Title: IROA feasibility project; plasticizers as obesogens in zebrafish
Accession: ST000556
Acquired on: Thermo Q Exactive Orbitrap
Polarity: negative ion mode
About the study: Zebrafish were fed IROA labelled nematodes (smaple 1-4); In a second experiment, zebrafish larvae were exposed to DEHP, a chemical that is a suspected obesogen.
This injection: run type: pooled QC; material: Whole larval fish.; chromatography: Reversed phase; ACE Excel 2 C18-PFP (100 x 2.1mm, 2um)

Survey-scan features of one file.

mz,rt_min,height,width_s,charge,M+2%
270.883,0.60,3.8e4,3,-,-
222.899,0.60,3.5e4,3,-,-
470.843,0.60,3.5e4,2,-,-
136.932,0.60,3.4e4,3,-,-
208.917,0.60,3.4e4,3,-,-
144.945,0.60,2.6e4,3,-,-
450.844,0.60,2.5e4,3,-,-
282.936,0.60,2.4e4,3,-,-
154.914,0.60,2.1e4,2,-,-
446.846,0.60,2.1e4,2,-,-
418.830,0.60,2.1e4,2,-,-
530.800,0.60,1.9e4,2,-,-
314.888,0.60,1.8e4,2,-,-
462.864,0.60,1.8e4,2,-,-
458.834,0.60,1.8e4,2,-,-
144.904,0.60,1.5e4,3,-,-
357.878,0.60,1.4e4,2,-,-
328.862,0.60,1.3e4,2,-,-
334.921,0.60,8.5e4,3,-,-
156.929,0.60,4.6e4,3,-,-
315.889,0.60,3.4e4,2,-,-
200.919,0.60,2.9e4,3,-,-
215.868,0.60,2.1e4,3,-,-
310.932,0.60,1.8e4,4,-,-
330.923,0.60,1.7e4,3,-,-
502.860,0.60,1.7e4,1,-,-
156.913,0.60,1.6e4,2,-,-
243.905,0.60,1.6e4,2,-,-
399.857,0.60,1.6e4,2,-,-
232.914,0.60,1.6e4,3,-,-
468.829,0.60,1.5e4,2,-,-
202.919,0.60,1.4e4,2,-,-
330.859,0.60,1.1e4,2,-,-
180.862,0.61,7.8e4,3,-,-
318.871,0.61,3.1e4,2,-,-
374.911,0.61,2.3e4,3,-,-
188.875,0.61,1.5e4,2,-,-
229.962,0.61,1.4e4,4,-,-
258.916,0.61,1.3e4,3,-,-
186.878,0.61,1.3e4,2,-,-
322.898,0.61,5.7e4,4,-,-
138.870,0.61,3.7e4,3,-,-
230.955,0.61,3.0e4,3,-,-
252.906,0.61,1.6e4,3,-,-
359.879,0.61,1.6e4,3,-,-
388.874,0.61,1.4e4,2,-,-
136.909,0.61,1.3e4,3,-,-
292.870,0.61,1.2e4,2,-,-
136.872,0.61,9.8e4,3,-,-
89.011,0.61,7.9e4,3,-,-
123.902,0.61,2.0e4,3,-,-
154.974,0.62,5.6e4,3,-,-
88.901,0.62,4.5e4,4,-,-
176.825,0.62,2.7e4,4,-,-
402.928,0.62,8.5e4,1,-,-
324.913,0.62,7.4e4,1,-,-
182.860,0.62,4.3e4,3,-,-
268.944,0.62,4.2e4,1,-,-
312.942,0.62,3.5e4,2,-,-
424.911,0.62,2.9e4,1,-,-
229.080,0.62,2.6e4,1,-,-
136.863,0.62,2.1e4,3,-,-
216.940,0.62,2.1e4,1,-,-
126.881,0.62,1.9e4,1,-,-
164.836,0.62,1.6e4,1,-,-
208.978,0.62,1.4e4,2,-,-
224.954,0.62,9.7e4,1,-,-
132.868,0.62,7.9e4,3,-,-
276.967,0.62,6.9e4,1,-,-
294.956,0.62,6.4e4,1,-,-
161.868,0.62,5.9e4,1,-,-
92.007,0.62,5.1e4,16,-,-
159.870,0.62,4.8e4,1,-,-
210.992,0.62,4.1e4,1,-,-
292.943,0.62,3.9e4,1,-,-
130.973,0.62,3.8e4,1,-,-
131.082,0.62,3.7e4,2,-,-
163.865,0.62,3.2e4,1,-,-
362.943,0.62,2.8e4,1,-,-
132.970,0.62,2.1e4,1,-,-
145.098,0.62,1.6e4,1,-,-
242.904,0.62,1.3e4,3,-,-
380.922,0.62,1.3e4,1,-,-
330.996,0.63,6.8e4,1,-,-
346.970,0.63,5.8e4,1,-,-
134.865,0.63,5.6e4,3,-,-
252.978,0.63,5.4e4,3,-,-
186.995,0.63,5.0e4,2,-,-
93.995,0.63,4.3e4,2,-,-
132.995,0.63,3.5e4,2,-,-
328.981,0.63,3.4e4,1,-,-
183.096,0.63,3.2e4,1,-,-
344.954,0.63,2.6e4,1,-,-
274.961,0.63,2.5e4,1,-,-
324.963,0.63,2.4e4,1,-,-
127.907,0.63,2.4e4,1,-,-
317.134,0.63,2.3e4,2,-,-
207.005,0.63,2.0e4,1,-,-
391.971,0.63,1.9e4,1,-,-
281.094,0.63,1.8e4,1,-,-
295.967,0.63,1.8e4,2,-,-
256.983,0.63,1.6e4,1,-,-
236.004,0.63,1.4e4,1,-,-
392.972,0.63,8.8e4,4,-,-
230.971,0.63,8.4e4,3,-,-
208.989,0.63,7.6e4,4,-,-
155.028,0.63,6.8e4,1,-,-
189.999,0.63,6.6e4,4,-,-
122.991,0.63,6.4e4,2,-,-
397.981,0.63,4.4e4,3,-,-
265.120,0.63,4.0e4,2,-,-
435.025,0.63,3.3e4,1,-,-
503.013,0.63,3.0e4,3,-,-
318.951,0.63,2.9e4,4,-,-
450.998,0.63,2.8e4,1,-,-
384.997,0.63,2.8e4,3,-,-
197.112,0.63,2.7e4,2,-,-
230.997,0.63,2.2e4,1,-,-
326.974,0.63,2.1e4,1,-,-
516.966,0.63,2.0e4,2,-,-
249.125,0.63,1.9e4,1,-,-
211.985,0.63,1.7e4,1,-,-
466.972,0.63,1.7e4,2,-,-
376.974,0.63,1.6e4,2,-,-
192.032,0.63,1.6e4,2,-,-
317.008,0.64,9.6e4,3,-,-
237.006,0.64,9.6e4,4,-,-
279.994,0.64,9.4e4,5,-,-
423.052,0.64,7.4e4,3,-,-
414.955,0.64,5.6e4,4,-,-
308.989,0.64,4.4e4,4,-,-
119.015,0.64,3.3e4,4,-,-
235.110,0.64,2.6e4,2,-,-
257.986,0.64,2.1e4,1,-,-
192.014,0.64,2.1e4,3,-,-
379.000,0.64,2.0e4,1,-,-
426.972,0.64,2.0e4,1,-,-
487.039,0.64,2.0e4,2,-,-
330.970,0.64,1.8e4,3,-,-
287.123,0.64,1.7e4,1,-,-
310.999,0.64,7.3e4,3,-,-
369.021,0.64,6.6e4,3,-,-
140.001,0.64,6.2e4,4,-,-
421.037,0.64,5.3e4,3,-,-
354.990,0.64,5.1e4,3,-,-
361.000,0.64,4.6e4,3,-,-
314.997,0.64,4.5e4,1,-,-
318.023,0.64,4.1e4,3,-,-
367.007,0.64,3.5e4,3,-,-
332.983,0.64,3.5e4,3,-,-
218.994,0.64,2.5e4,1,-,-
510.956,0.64,2.5e4,1,-,-
309.999,0.64,2.4e4,3,-,-
121.030,0.64,2.4e4,4,-,-
301.139,0.64,2.2e4,1,-,-
248.021,0.64,2.1e4,1,-,-
415.039,0.64,1.0e4,1,-,-
439.026,0.64,6.8e4,3,-,-
595.070,0.64,6.3e4,2,-,-
213.996,0.64,5.8e4,3,-,-
422.051,0.64,5.7e4,3,-,-
175.040,0.64,5.3e4,3,-,-
387.010,0.64,4.7e4,2,-,-
491.038,0.64,4.6e4,1,-,-
294.026,0.64,4.2e4,3,-,-
354.063,0.64,3.7e4,3,-,-
490.037,0.64,3.2e4,1,-,-
410.999,0.64,3.1e4,3,-,-
489.025,0.64,2.9e4,3,-,-
437.011,0.64,2.9e4,3,-,-
493.984,0.64,2.6e4,2,-,-
506.006,0.64,2.5e4,1,-,-
471.035,0.64,2.4e4,3,-,-
455.000,0.64,2.3e4,2,-,-
434.995,0.64,2.3e4,3,-,-
281.983,0.64,2.1e4,2,-,-
469.019,0.64,2.1e4,2,-,-
282.999,0.64,1.9e4,4,-,-
353.154,0.64,1.2e4,1,-,-
648.092,0.65,9.1e4,2,-,-
475.069,0.65,8.5e4,2,-,-
352.988,0.65,8.0e4,3,-,-
382.005,0.65,7.4e4,4,-,-
300.973,0.65,5.4e4,3,-,-
664.068,0.65,5.4e4,2,-,-
494.985,0.65,5.3e4,4,-,-
716.081,0.65,5.0e4,2,-,-
300.035,0.65,4.7e4,3,-,-
319.039,0.65,4.5e4,2,-,-
473.050,0.65,4.1e4,3,-,-
405.061,0.65,3.9e4,3,-,-
113.989,0.65,3.6e4,3,-,-
629.029,0.65,3.6e4,2,-,-
663.055,0.65,3.6e4,1,-,-
803.129,0.65,3.4e4,1,-,-
542.051,0.65,3.4e4,2,-,-
770.645,0.65,3.2e4,1,-,-
767.086,0.65,3.1e4,1,-,-
681.041,0.65,3.1e4,2,-,-
715.070,0.65,3.0e4,2,-,-
